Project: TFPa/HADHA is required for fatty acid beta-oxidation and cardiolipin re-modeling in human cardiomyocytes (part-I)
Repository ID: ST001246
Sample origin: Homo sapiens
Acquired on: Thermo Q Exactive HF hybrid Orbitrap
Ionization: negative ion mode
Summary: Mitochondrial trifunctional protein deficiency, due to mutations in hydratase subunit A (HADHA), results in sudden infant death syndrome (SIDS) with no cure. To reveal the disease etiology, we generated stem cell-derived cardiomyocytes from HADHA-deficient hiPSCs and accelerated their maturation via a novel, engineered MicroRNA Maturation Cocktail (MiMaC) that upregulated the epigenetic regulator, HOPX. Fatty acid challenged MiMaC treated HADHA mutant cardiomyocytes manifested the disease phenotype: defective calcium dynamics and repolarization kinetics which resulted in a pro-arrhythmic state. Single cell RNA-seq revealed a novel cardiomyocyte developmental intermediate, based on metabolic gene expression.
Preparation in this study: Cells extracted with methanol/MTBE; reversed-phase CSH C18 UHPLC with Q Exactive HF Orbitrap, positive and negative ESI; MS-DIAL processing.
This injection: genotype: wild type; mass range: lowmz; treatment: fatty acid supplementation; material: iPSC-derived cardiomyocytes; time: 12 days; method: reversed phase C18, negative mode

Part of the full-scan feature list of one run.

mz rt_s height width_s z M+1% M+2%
127.0001 171 8.2e5 5 - - -
212.1271 171 3.2e5 4 - - -
243.9531 171 1.9e5 26 - - -
115.9195 172 7.2e5 19 - - -
192.9579 172 1.3e5 5 - - -
119.9458 172 4.6e5 10 - - -
212.0556 173 2.6e5 7 - - -
212.0966 173 1.4e5 6 - - -
109.0395 173 3.6e5 15 - - -
473.3061 173 2.9e5 3 1 29 -
118.0398 174 5.1e5 13 - - -
208.3519 174 1.3e5 11 - - -
128.0341 174 1.2e5 9 - - -
386.3279 175 1.6e5 2 - - -
333.2800 175 4.1e5 3 - - -
143.9904 175 2.2e5 13 - - -
299.0060 175 2.0e5 3 - - -
372.3122 175 1.7e5 3 - - -
287.9943 175 1.7e5 4 - - -
137.0345 175 1.4e5 8 - - -
146.0237 175 1.3e5 12 - - -
141.0522 175 1.2e5 4 - - -
449.3123 176 7.8e5 4 1 33 -
212.1316 176 7.7e5 9 - - -
139.0059 176 4.5e5 4 - - -
212.0900 176 3.7e5 22 - - -
234.9755 176 3.1e5 53 - - -
339.1999 176 1.9e5 8 - - -
302.0885 176 1.5e5 3 - - -
247.0175 176 1.5e5 4 - - -
627.5573 176 1.5e5 2 - - -
393.5927 176 1.4e5 3 - - -
470.1980 176 1.4e5 3 - - -
255.0726 176 1.4e5 3 - - -
352.9456 176 1.3e5 3 - - -
187.0090 176 1.3e5 5 - - -
232.9653 176 1.2e5 3 - - -
100.8285 176 6.7e5 3 - - -
344.1356 176 4.1e5 4 1 17 -
101.0772 176 3.4e5 3 - - -
181.0085 176 2.2e5 3 - - -
328.9843 176 1.9e5 7 - - -
101.0793 176 1.8e5 3 - - -
316.1041 176 1.6e5 3 - - -
236.9711 176 1.6e5 3 - - -
332.2708 176 1.5e5 3 - - -
220.0197 177 2.7e5 5 - - -
395.2654 177 2.2e5 3 - - -
212.0155 177 6.8e5 4 - - -
491.3597 177 6.7e5 4 1 32 -
230.0488 177 2.2e5 4 - - -
102.9307 177 2.0e5 4 - - -
443.2103 177 1.9e5 3 - - -
116.9196 177 1.6e5 6 - - -
481.3310 177 1.4e5 7 - - -
121.9428 178 1.9e5 9 - - -
212.1281 178 5.3e5 3 - - -
212.0590 178 3.0e5 8 - - -
188.9710 178 1.4e5 21 - - -
284.9905 178 1.4e5 12 - - -
359.2807 179 3.2e5 2 - - -
258.2519 179 1.3e5 8 - - -
123.0552 179 1.3e5 9 - - -
212.9271 180 2.1e5 6 - - -
211.2269 180 1.9e5 6 - - -
243.9531 180 2.0e5 6 - - -
381.3375 180 1.7e5 3 1 18 -
121.0283 181 1.2e5 4 - - -
212.0651 181 7.1e5 7 - - -
116.9275 182 9.5e5 2 - - -
375.3119 182 1.2e5 2 - - -
119.9458 183 5.0e5 5 - - -
301.2536 183 2.1e5 3 - - -
143.9145 183 1.9e5 8 - - -
467.3380 183 1.9e5 2 - - -
212.1006 183 1.1e5 6 - - -
212.0211 184 5.0e5 2 - - -
116.9333 184 1.3e5 8 - - -
299.0061 184 1.4e5 2 - - -
223.0197 185 1.4e5 4 - - -
342.3015 185 1.4e5 2 - - -
328.9844 185 1.3e5 3 - - -
122.0348 185 2.4e5 31 - - -
287.9943 185 1.6e5 5 - - -
253.2171 185 1.1e5 7 - - -
358.1512 185 7.1e5 4 - - -
393.2948 185 5.1e5 2 - - -
344.1353 185 5.0e5 3 - - -
385.2959 185 4.8e5 2 - - -
114.3292 185 4.3e5 3 - - -
117.9274 185 3.6e5 4 - - -
339.1996 185 3.0e5 4 - - -
160.9729 185 2.9e5 5 - - -
415.3068 185 2.6e5 3 - - -
282.2522 185 2.4e5 5 - - -
529.2736 185 2.2e5 4 - - -
405.3042 185 2.0e5 2 - - -
316.1039 185 1.9e5 6 - - -
420.3228 185 1.8e5 2 - - -
325.1844 186 8.6e5 4 - - -
